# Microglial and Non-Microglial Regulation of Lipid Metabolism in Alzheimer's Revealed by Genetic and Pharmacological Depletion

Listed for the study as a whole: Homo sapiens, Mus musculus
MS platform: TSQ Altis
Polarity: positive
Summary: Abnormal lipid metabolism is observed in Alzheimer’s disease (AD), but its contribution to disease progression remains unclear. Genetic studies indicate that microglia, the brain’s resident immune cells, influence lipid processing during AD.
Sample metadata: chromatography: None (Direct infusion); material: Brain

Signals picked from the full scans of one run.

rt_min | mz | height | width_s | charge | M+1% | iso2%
5.32 | 994.6 | 1.7e5 | 7 | - | - | -
5.34 | 672.8 | 2.4e5 | 11 | - | - | -
5.34 | 939.5 | 2.3e5 | 99 | - | - | -
5.34 | 927.0 | 2.1e5 | 7 | - | - | -
5.34 | 903.1 | 2.0e5 | 19 | - | - | -
5.34 | 909.9 | 2.0e5 | 20 | - | - | -
5.34 | 728.9 | 1.9e5 | 6 | - | - | -
5.34 | 704.7 | 1.8e5 | 10 | - | - | -
5.35 | 623.7 | 2.5e5 | 16 | - | - | -
5.35 | 642.9 | 2.4e5 | 10 | - | - | -
5.35 | 965.7 | 2.1e5 | 27 | - | - | -
5.35 | 883.0 | 2.1e5 | 12 | - | - | -
5.35 | 942.9 | 2.0e5 | 8 | - | - | -
5.35 | 630.0 | 2.0e5 | 10 | - | - | -
5.35 | 979.2 | 1.4e5 | 9 | - | - | -
5.36 | 645.9 | 2.0e5 | 16 | - | - | -
5.36 | 900.8 | 1.8e5 | 7 | - | - | -
5.36 | 973.1 | 1.8e5 | 34 | - | - | -
5.36 | 940.2 | 1.6e5 | 4 | - | - | -
5.38 | 957.8 | 2.5e5 | 12 | - | - | -
5.38 | 829.9 | 2.5e5 | 11 | - | - | -
5.38 | 621.5 | 2.1e5 | 8 | - | - | -
5.38 | 955.2 | 2.1e5 | 4 | - | - | -
5.38 | 975.4 | 2.1e5 | 34 | - | - | -
5.38 | 856.0 | 2.0e5 | 12 | - | - | -
5.39 | 918.4 | 2.5e5 | 12 | - | - | -
5.39 | 657.1 | 2.3e5 | 10 | - | - | -
5.39 | 980.6 | 2.0e5 | 9 | - | - | -
5.39 | 854.9 | 1.8e5 | 7 | - | - | -
5.39 | 985.3 | 1.7e5 | 12 | - | - | -
5.39 | 907.9 | 1.6e5 | 16 | - | - | -
5.39 | 676.1 | 1.3e5 | 5 | - | - | -
5.40 | 685.7 | 2.3e5 | 13 | - | - | -
5.40 | 630.2 | 2.2e5 | 23 | - | - | -
5.40 | 953.2 | 1.5e5 | 7 | - | - | -
5.40 | 967.9 | 1.2e5 | 12 | - | - | -
5.40 | 889.9 | 1.2e5 | 8 | - | - | -
5.42 | 624.9 | 2.3e5 | 6 | - | - | -
5.42 | 613.9 | 1.8e5 | 4 | - | - | -
5.42 | 976.1 | 1.7e5 | 10 | - | - | -
5.42 | 851.9 | 1.7e5 | 6 | - | - | -
5.42 | 956.1 | 1.1e5 | 6 | - | - | -
5.43 | 716.8 | 2.5e5 | 25 | - | - | -
5.43 | 731.9 | 2.2e5 | 13 | - | - | -
5.43 | 654.2 | 2.1e5 | 6 | - | - | -
5.43 | 714.6 | 2.0e5 | 27 | - | - | -
5.43 | 880.9 | 1.3e5 | 6 | - | - | -
5.44 | 719.6 | 2.0e5 | 4 | - | - | -
5.44 | 960.2 | 2.0e5 | 6 | - | - | -
5.44 | 934.1 | 1.7e5 | 12 | - | - | -
5.46 | 955.7 | 2.3e5 | 24 | - | - | -
5.46 | 950.8 | 2.1e5 | 7 | - | - | -
5.46 | 673.9 | 1.7e5 | 18 | - | - | -
5.46 | 704.0 | 1.2e5 | 7 | - | - | -
5.47 | 927.8 | 2.4e5 | 23 | - | - | -
5.47 | 612.3 | 2.4e5 | 11 | - | - | -
5.47 | 698.0 | 2.3e5 | 10 | - | - | -
5.47 | 953.5 | 2.2e5 | 30 | - | - | -
5.47 | 886.1 | 2.0e5 | 22 | 1 | 79 | -
5.47 | 858.0 | 1.4e5 | 6 | - | - | -
5.48 | 901.3 | 2.1e5 | 9 | - | - | -
5.48 | 924.3 | 2.0e5 | 7 | - | - | -
5.48 | 686.1 | 2.0e5 | 6 | - | - | -
5.48 | 634.7 | 1.9e5 | 8 | - | - | -
5.48 | 959.0 | 1.8e5 | 16 | - | - | -
5.48 | 885.1 | 1.7e5 | 8 | - | - | -
5.50 | 746.8 | 2.3e5 | 6 | - | - | -
5.50 | 951.9 | 2.3e5 | 7 | - | - | -
5.50 | 670.8 | 2.2e5 | 24 | - | - | -
5.51 | 729.3 | 2.5e5 | 47 | - | - | -
5.51 | 912.3 | 2.3e5 | 22 | - | - | -
5.51 | 614.9 | 2.2e5 | 19 | - | - | -
5.51 | 629.7 | 2.2e5 | 11 | - | - | -
5.51 | 941.6 | 2.1e5 | 37 | - | - | -
5.51 | 978.3 | 1.9e5 | 17 | - | - | -
5.51 | 917.2 | 1.8e5 | 7 | - | - | -
5.51 | 956.0 | 1.3e5 | 3 | - | - | -
5.52 | 826.8 | 2.0e5 | 5 | - | - | -
5.52 | 726.9 | 2.0e5 | 7 | - | - | -
5.52 | 991.0 | 2.0e5 | 19 | - | - | -
5.52 | 972.4 | 1.8e5 | 28 | - | - | -
5.52 | 963.1 | 1.7e5 | 15 | 1 | 90 | -
5.54 | 727.9 | 2.5e5 | 5 | - | - | -
5.54 | 989.0 | 2.1e5 | 6 | - | - | -
5.55 | 744.0 | 2.4e5 | 8 | - | - | -
5.55 | 602.6 | 2.4e5 | 8 | - | - | -
5.55 | 983.5 | 2.3e5 | 7 | - | - | -
5.55 | 982.8 | 2.3e5 | 12 | - | - | -
5.55 | 953.1 | 2.1e5 | 6 | - | - | -
5.55 | 958.0 | 1.1e5 | 5 | - | - | -
5.56 | 951.5 | 2.5e5 | 31 | - | - | -
5.56 | 867.0 | 2.3e5 | 6 | - | - | -
5.56 | 713.9 | 2.1e5 | 13 | - | - | -
5.56 | 677.1 | 2.0e5 | 35 | - | - | -
5.58 | 926.7 | 2.3e5 | 10 | - | - | -
5.58 | 978.8 | 2.2e5 | 16 | - | - | -
5.58 | 628.0 | 2.0e5 | 10 | - | - | -
5.58 | 892.9 | 2.0e5 | 11 | - | - | -
5.58 | 732.8 | 1.5e5 | 6 | - | - | -
5.59 | 653.8 | 2.5e5 | 10 | - | - | -
5.59 | 646.9 | 2.4e5 | 17 | - | - | -
5.59 | 912.6 | 2.3e5 | 55 | - | - | -
5.59 | 904.5 | 2.3e5 | 277 | - | - | -
5.59 | 604.0 | 2.1e5 | 11 | - | - | -
5.59 | 857.2 | 2.1e5 | 14 | - | - | -
5.59 | 964.4 | 1.9e5 | 18 | - | - | -
5.59 | 632.7 | 1.8e5 | 9 | - | - | -
5.60 | 620.0 | 2.4e5 | 22 | - | - | -
5.60 | 858.1 | 2.4e5 | 6 | - | - | -
5.60 | 744.9 | 2.3e5 | 14 | - | - | -
5.60 | 718.9 | 2.2e5 | 13 | - | - | -
5.60 | 847.1 | 2.1e5 | 7 | - | - | -
5.60 | 667.7 | 2.0e5 | 7 | - | - | -
5.60 | 920.2 | 1.8e5 | 6 | - | - | -
5.60 | 837.9 | 1.4e5 | 11 | - | - | -
5.62 | 714.6 | 2.5e5 | 10 | - | - | -
5.62 | 905.6 | 2.4e5 | 17 | - | - | -
5.62 | 871.2 | 2.3e5 | 7 | - | - | -
5.62 | 891.1 | 2.2e5 | 10 | - | - | -
5.62 | 867.9 | 2.1e5 | 11 | - | - | -
5.62 | 703.9 | 2.1e5 | 21 | - | - | -
5.62 | 974.8 | 2.0e5 | 5 | - | - | -
5.62 | 957.6 | 1.9e5 | 14 | - | - | -
5.63 | 656.4 | 2.5e5 | 34 | - | - | -
5.63 | 883.9 | 1.6e5 | 5 | - | - | -
5.64 | 645.0 | 2.4e5 | 10 | - | - | -
5.64 | 666.0 | 2.2e5 | 6 | - | - | -
5.64 | 601.7 | 2.2e5 | 17 | - | - | -
5.64 | 921.0 | 2.0e5 | 6 | - | - | -
5.64 | 998.3 | 2.0e5 | 6 | - | - | -
5.64 | 937.2 | 1.9e5 | 14 | - | - | -
5.66 | 657.0 | 2.5e5 | 14 | - | - | -
5.66 | 647.6 | 2.2e5 | 17 | - | - | -
5.66 | 986.8 | 1.6e5 | 17 | - | - | -
5.66 | 928.0 | 1.5e5 | 10 | - | - | -
5.67 | 872.7 | 2.4e5 | 22 | - | - | -
5.67 | 881.5 | 2.4e5 | 18 | - | - | -
5.67 | 959.9 | 2.2e5 | 14 | - | - | -
5.67 | 995.8 | 2.2e5 | 23 | - | - | -
5.67 | 891.9 | 2.1e5 | 16 | - | - | -
5.67 | 688.1 | 1.9e5 | 11 | - | - | -
5.67 | 945.1 | 1.3e5 | 6 | - | - | -
5.68 | 917.5 | 2.4e5 | 18 | - | - | -
5.68 | 909.8 | 2.3e5 | 8 | - | - | -
5.68 | 611.8 | 2.2e5 | 9 | - | - | -
5.68 | 970.2 | 2.1e5 | 29 | 1 | 98 | -
5.68 | 907.8 | 1.7e5 | 5 | - | - | -
5.68 | 978.4 | 1.3e5 | 6 | - | - | -
5.70 | 986.3 | 1.8e5 | 10 | - | - | -
5.71 | 664.1 | 2.4e5 | 30 | - | - | -
5.71 | 720.6 | 2.1e5 | 22 | - | - | -
5.71 | 655.0 | 1.9e5 | 8 | - | - | -
5.71 | 995.5 | 1.6e5 | 6 | - | - | -
5.72 | 961.7 | 2.5e5 | 14 | - | - | -
5.72 | 954.6 | 2.4e5 | 27 | - | - | -
5.72 | 675.0 | 2.2e5 | 11 | - | - | -
5.72 | 941.2 | 2.1e5 | 14 | - | - | -
5.72 | 925.3 | 2.0e5 | 14 | - | - | -
5.72 | 955.2 | 2.0e5 | 16 | - | - | -
5.72 | 968.2 | 1.5e5 | 7 | - | - | -
5.74 | 992.1 | 2.5e5 | 15 | 1 | 81 | -
5.74 | 719.2 | 2.2e5 | 17 | - | - | -
5.74 | 859.2 | 2.1e5 | 6 | - | - | -
5.75 | 877.2 | 2.5e5 | 9 | 1 | 87 | -
5.75 | 873.9 | 1.8e5 | 6 | - | - | -
5.75 | 972.0 | 1.6e5 | 14 | - | - | -
5.75 | 758.0 | 1.6e5 | 3 | - | - | -
5.75 | 998.8 | 1.4e5 | 4 | - | - | -
5.76 | 730.1 | 2.4e5 | 14 | - | - | -
5.76 | 904.6 | 2.2e5 | 11 | - | - | -
5.76 | 861.3 | 2.2e5 | 10 | - | - | -
5.76 | 893.1 | 1.9e5 | 9 | - | - | -
5.76 | 677.9 | 1.9e5 | 9 | - | - | -
5.76 | 894.9 | 1.8e5 | 11 | - | - | -
5.76 | 898.2 | 1.7e5 | 5 | - | - | -
5.76 | 997.0 | 1.5e5 | 10 | - | - | -
5.78 | 629.7 | 2.5e5 | 15 | - | - | -
5.78 | 934.9 | 2.4e5 | 8 | - | - | -
5.78 | 644.0 | 2.3e5 | 10 | - | - | -
5.78 | 857.0 | 2.2e5 | 11 | - | - | -
5.78 | 882.8 | 2.2e5 | 13 | - | - | -
5.78 | 666.0 | 2.2e5 | 6 | - | - | -
5.78 | 642.9 | 2.1e5 | 29 | - | - | -
5.78 | 900.1 | 1.5e5 | 6 | - | - | -
5.79 | 714.4 | 2.2e5 | 22 | - | - | -
5.79 | 913.3 | 2.2e5 | 22 | - | - | -
5.79 | 993.6 | 1.7e5 | 11 | - | - | -
5.80 | 953.6 | 1.9e5 | 11 | - | - | -
5.82 | 634.8 | 2.5e5 | 14 | - | - | -
5.82 | 657.5 | 2.3e5 | 11 | - | - | -
5.82 | 715.7 | 2.2e5 | 7 | - | - | -
5.82 | 984.7 | 2.1e5 | 14 | - | - | -
5.82 | 716.5 | 2.1e5 | 10 | - | - | -
5.82 | 975.3 | 2.0e5 | 3 | 1 | 84 | -
5.82 | 972.8 | 1.8e5 | 10 | - | - | -
5.82 | 671.8 | 1.7e5 | 8 | - | - | -
5.82 | 933.9 | 1.5e5 | 8 | - | - | -
5.83 | 630.5 | 2.3e5 | 31 | - | - | -
5.83 | 903.3 | 2.1e5 | 6 | - | - | -
5.83 | 875.1 | 1.8e5 | 14 | - | - | -
5.83 | 980.1 | 1.7e5 | 11 | - | - | -
5.85 | 959.6 | 2.2e5 | 25 | - | - | -
5.85 | 953.0 | 2.1e5 | 10 | - | - | -
5.85 | 720.1 | 2.0e5 | 26 | - | - | -
5.85 | 909.8 | 2.0e5 | 7 | - | - | -
5.85 | 941.1 | 1.8e5 | 18 | - | - | -
5.85 | 926.1 | 1.7e5 | 16 | - | - | -
5.85 | 958.2 | 1.7e5 | 10 | - | - | -
5.85 | 749.0 | 1.7e5 | 5 | - | - | -
5.85 | 830.0 | 1.7e5 | 8 | - | - | -
5.86 | 956.9 | 1.9e5 | 18 | - | - | -
5.87 | 648.6 | 2.5e5 | 16 | - | - | -
5.87 | 884.1 | 2.0e5 | 5 | - | - | -
5.87 | 965.5 | 1.9e5 | 18 | - | - | -
5.87 | 950.2 | 1.9e5 | 7 | - | - | -
5.87 | 647.0 | 1.7e5 | 5 | - | - | -
5.89 | 727.8 | 2.1e5 | 4 | - | - | -
5.89 | 904.2 | 1.9e5 | 9 | - | - | -
5.89 | 886.8 | 1.9e5 | 6 | - | - | -
5.89 | 871.8 | 1.8e5 | 6 | - | - | -
5.90 | 622.2 | 2.4e5 | 30 | - | - | -
5.90 | 938.0 | 2.0e5 | 7 | - | - | -
5.90 | 717.1 | 1.8e5 | 6 | - | - | -
5.90 | 969.2 | 1.7e5 | 15 | - | - | -
5.90 | 995.1 | 1.6e5 | 12 | - | - | -
5.91 | 705.2 | 2.5e5 | 4 | - | - | -
5.91 | 900.2 | 2.2e5 | 9 | - | - | -
5.91 | 865.9 | 2.1e5 | 4 | - | - | -
5.91 | 919.6 | 2.1e5 | 9 | - | - | -
5.91 | 896.2 | 2.0e5 | 7 | - | - | -
5.91 | 993.1 | 1.8e5 | 25 | - | - | -
5.93 | 667.1 | 2.3e5 | 15 | - | - | -
5.93 | 899.7 | 2.1e5 | 10 | - | - | -
5.93 | 985.3 | 1.7e5 | 4 | - | - | -
5.94 | 984.5 | 2.3e5 | 324 | 1 | 89 | -
5.94 | 910.2 | 2.2e5 | 6 | - | - | -
5.94 | 718.0 | 2.0e5 | 3 | - | - | -
5.94 | 975.1 | 1.7e5 | 6 | - | - | -
5.94 | 860.0 | 1.4e5 | 10 | - | - | -
5.94 | 886.0 | 1.3e5 | 6 | - | - | -
5.94 | 998.8 | 1.3e5 | 13 | - | - | -
5.95 | 989.5 | 2.4e5 | 39 | - | - | -
5.95 | 643.6 | 2.4e5 | 17 | - | - | -
5.95 | 870.1 | 2.1e5 | 6 | - | - | -
5.97 | 905.5 | 2.2e5 | 26 | - | - | -
5.97 | 937.0 | 1.9e5 | 14 | - | - | -
5.97 | 973.1 | 1.6e5 | 10 | - | - | -
5.98 | 874.2 | 2.5e5 | 10 | - | - | -
5.98 | 615.2 | 2.4e5 | 45 | - | - | -
5.98 | 702.7 | 2.3e5 | 18 | - | - | -
5.98 | 924.4 | 2.2e5 | 15 | 1 | 71 | -
5.98 | 894.0 | 1.9e5 | 6 | - | - | -
5.98 | 976.2 | 1.8e5 | 17 | - | - | -
5.98 | 671.7 | 1.7e5 | 8 | - | - | -
5.98 | 936.0 | 1.6e5 | 7 | - | - | -
5.99 | 690.1 | 2.1e5 | 18 | - | - | -
5.99 | 941.7 | 2.1e5 | 14 | - | - | -
5.99 | 989.8 | 1.6e5 | 3 | - | - | -
6.01 | 609.6 | 2.4e5 | 15 | - | - | -
6.01 | 904.7 | 2.3e5 | 14 | - | - | -
6.01 | 665.4 | 2.3e5 | 23 | - | - | -
6.02 | 907.5 | 2.4e5 | 24 | - | - | -
6.02 | 654.3 | 2.1e5 | 12 | - | - | -
6.02 | 933.3 | 2.0e5 | 6 | - | - | -
6.02 | 825.9 | 1.7e5 | 3 | - | - | -
6.03 | 894.6 | 2.5e5 | 56 | - | - | -
6.03 | 618.9 | 2.3e5 | 20 | - | - | -
6.03 | 708.9 | 2.3e5 | 7 | - | - | -
6.03 | 719.0 | 2.2e5 | 11 | - | - | -
6.03 | 942.1 | 1.7e5 | 11 | - | - | -
6.03 | 996.0 | 1.6e5 | 5 | - | - | -
6.05 | 616.1 | 2.5e5 | 17 | - | - | -
6.05 | 614.7 | 2.3e5 | 12 | - | - | -
6.05 | 666.5 | 2.2e5 | 10 | - | - | -
6.05 | 786.1 | 2.0e5 | 6 | - | - | -
6.05 | 959.1 | 1.2e5 | 6 | - | - | -
6.06 | 777.9 | 2.5e5 | 8 | - | - | -
6.06 | 872.4 | 2.4e5 | 25 | - | - | -
6.06 | 614.4 | 2.3e5 | 44 | - | - | -
6.06 | 867.9 | 2.2e5 | 7 | - | - | -
6.06 | 895.3 | 2.2e5 | 5 | - | - | -
6.06 | 972.0 | 2.1e5 | 17 | - | - | -
6.06 | 980.2 | 2.0e5 | 10 | - | - | -
6.06 | 714.8 | 2.0e5 | 12 | - | - | -
6.06 | 939.8 | 1.9e5 | 13 | - | - | -
6.06 | 867.1 | 1.9e5 | 10 | - | - | -
6.06 | 985.4 | 1.7e5 | 13 | - | - | -
6.07 | 904.2 | 2.5e5 | 12 | - | - | -
6.07 | 621.0 | 2.4e5 | 15 | - | - | -
6.07 | 924.6 | 2.4e5 | 15 | - | - | -
6.07 | 935.1 | 2.2e5 | 14 | 1 | 90 | -
6.07 | 987.7 | 2.0e5 | 21 | - | - | -
6.07 | 983.4 | 1.9e5 | 14 | - | - | -
6.07 | 885.0 | 1.7e5 | 7 | - | - | -
6.09 | 620.4 | 2.5e5 | 29 | - | - | -
6.09 | 807.9 | 2.4e5 | 10 | - | - | -
6.09 | 728.0 | 2.0e5 | 6 | - | - | -
6.09 | 645.9 | 1.8e5 | 5 | - | - | -
6.09 | 905.9 | 1.6e5 | 6 | - | - | -
6.09 | 977.0 | 1.2e5 | 6 | - | - | -
6.10 | 684.9 | 2.4e5 | 7 | - | - | -
6.10 | 963.5 | 2.0e5 | 32 | - | - | -
6.10 | 886.9 | 1.4e5 | 10 | - | - | -
6.10 | 684.0 | 1.4e5 | 5 | - | - | -
6.11 | 671.2 | 2.4e5 | 48 | - | - | -
6.11 | 718.4 | 2.1e5 | 85 | - | - | -
6.11 | 870.1 | 1.8e5 | 3 | - | - | -
6.13 | 622.7 | 2.2e5 | 17 | - | - | -
6.13 | 720.5 | 2.2e5 | 26 | - | - | -
6.13 | 656.6 | 2.1e5 | 5 | - | - | -
6.13 | 653.9 | 2.0e5 | 14 | - | - | -
6.13 | 979.4 | 1.8e5 | 23 | - | - | -
6.13 | 956.1 | 1.5e5 | 15 | - | - | -
6.13 | 913.0 | 1.1e5 | 3 | - | - | -
6.14 | 659.5 | 2.5e5 | 10 | - | - | -
6.14 | 623.4 | 2.4e5 | 40 | - | - | -
6.14 | 894.0 | 2.3e5 | 11 | - | - | -
6.14 | 975.6 | 2.1e5 | 21 | - | - | -
6.14 | 600.9 | 2.0e5 | 14 | - | - | -
6.14 | 886.3 | 2.0e5 | 10 | - | - | -
6.14 | 859.0 | 1.9e5 | 6 | - | - | -
6.14 | 954.9 | 1.3e5 | 13 | - | - | -
6.14 | 964.0 | 1.2e5 | 9 | - | - | -
6.17 | 615.6 | 2.4e5 | 21 | - | - | -
6.17 | 664.2 | 2.3e5 | 10 | - | - | -
6.17 | 994.2 | 1.8e5 | 5 | - | - | -
6.17 | 977.4 | 1.6e5 | 6 | - | - | -
6.18 | 857.7 | 2.3e5 | 6 | - | - | -
6.18 | 713.8 | 1.9e5 | 5 | - | - | -
6.19 | 635.4 | 2.5e5 | 14 | - | - | -
6.19 | 647.9 | 2.3e5 | 10 | - | - | -
6.19 | 957.5 | 2.3e5 | 11 | - | - | -
6.19 | 719.9 | 1.6e5 | 9 | - | - | -
6.21 | 644.5 | 2.5e5 | 46 | - | - | -
6.21 | 907.4 | 2.4e5 | 29 | - | - | -
6.21 | 602.4 | 2.2e5 | 18 | - | - | -
6.21 | 961.2 | 2.1e5 | 15 | - | - | -
6.21 | 719.2 | 2.0e5 | 8 | - | - | -
6.21 | 897.9 | 1.7e5 | 14 | - | - | -
6.22 | 980.7 | 2.1e5 | 32 | - | - | -
6.23 | 872.7 | 2.3e5 | 13 | - | - | -
6.23 | 619.8 | 2.2e5 | 11 | - | - | -
6.23 | 975.0 | 1.7e5 | 11 | - | - | -
6.23 | 978.1 | 1.5e5 | 10 | - | - | -
6.23 | 929.2 | 1.2e5 | 6 | - | - | -
6.25 | 665.8 | 2.2e5 | 31 | - | - | -
6.25 | 888.1 | 2.1e5 | 22 | - | - | -
6.25 | 871.1 | 2.0e5 | 11 | - | - | -
6.25 | 668.1 | 2.0e5 | 13 | - | - | -
6.25 | 893.3 | 2.0e5 | 7 | - | - | -
6.25 | 989.4 | 1.8e5 | 20 | - | - | -
6.25 | 970.1 | 1.5e5 | 12 | - | - | -
6.26 | 877.9 | 2.3e5 | 17 | - | - | -
6.26 | 880.8 | 1.9e5 | 5 | - | - | -
6.26 | 751.2 | 1.9e5 | 6 | - | - | -
6.26 | 875.1 | 1.8e5 | 5 | - | - | -
6.26 | 959.9 | 1.7e5 | 9 | - | - | -
6.26 | 964.9 | 1.5e5 | 13 | - | - | -
6.29 | 721.1 | 2.4e5 | 8 | - | - | -
6.29 | 913.3 | 2.1e5 | 13 | - | - | -
6.29 | 979.0 | 1.9e5 | 29 | - | - | -
6.29 | 933.7 | 1.9e5 | 23 | - | - | -
6.29 | 993.5 | 1.7e5 | 24 | - | - | -
6.30 | 996.1 | 2.1e5 | 12 | 1 | 96 | -
6.30 | 924.0 | 1.9e5 | 13 | - | - | -
6.30 | 998.9 | 1.6e5 | 10 | - | - | -
6.31 | 716.2 | 2.4e5 | 51 | - | - | -
6.31 | 601.9 | 2.3e5 | 8 | - | - | -
6.31 | 687.4 | 2.2e5 | 12 | - | - | -
6.31 | 675.5 | 2.2e5 | 6 | - | - | -
6.31 | 990.1 | 2.2e5 | 4 | - | - | -
6.31 | 982.7 | 2.1e5 | 17 | - | - | -
6.33 | 731.3 | 2.5e5 | 13 | - | - | -
6.33 | 975.3 | 1.9e5 | 17 | - | - | -
6.33 | 968.1 | 1.2e5 | 5 | - | - | -
6.34 | 641.0 | 2.4e5 | 10 | - | - | -
6.34 | 867.1 | 2.4e5 | 12 | - | - | -
6.34 | 985.6 | 2.2e5 | 11 | - | - | -
6.34 | 889.6 | 2.1e5 | 10 | - | - | -
6.34 | 678.7 | 2.0e5 | 7 | - | - | -
6.35 | 904.6 | 2.5e5 | 27 | - | - | -
6.35 | 827.0 | 2.3e5 | 8 | - | - | -
6.35 | 627.8 | 2.2e5 | 12 | - | - | -
6.35 | 674.8 | 2.2e5 | 7 | - | - | -
6.35 | 674.0 | 2.1e5 | 6 | - | - | -
6.35 | 717.2 | 2.0e5 | 10 | - | - | -
6.35 | 917.1 | 2.0e5 | 10 | - | - | -
6.35 | 887.1 | 1.5e5 | 6 | - | - | -
6.37 | 669.7 | 2.4e5 | 6 | - | - | -
6.37 | 872.3 | 2.2e5 | 7 | - | - | -
6.37 | 904.9 | 2.2e5 | 6 | - | - | -
6.37 | 660.6 | 2.1e5 | 7 | - | - | -
6.37 | 924.3 | 2.0e5 | 9 | - | - | -
6.37 | 955.1 | 1.6e5 | 8 | - | - | -
6.37 | 922.9 | 1.6e5 | 18 | - | - | -
6.38 | 869.7 | 2.5e5 | 7 | - | - | -
6.38 | 906.8 | 2.2e5 | 10 | 1 | 67 | -
6.38 | 969.7 | 2.1e5 | 47 | - | - | -
6.38 | 962.7 | 2.1e5 | 31 | - | - | -
6.38 | 919.6 | 2.1e5 | 22 | - | - | -
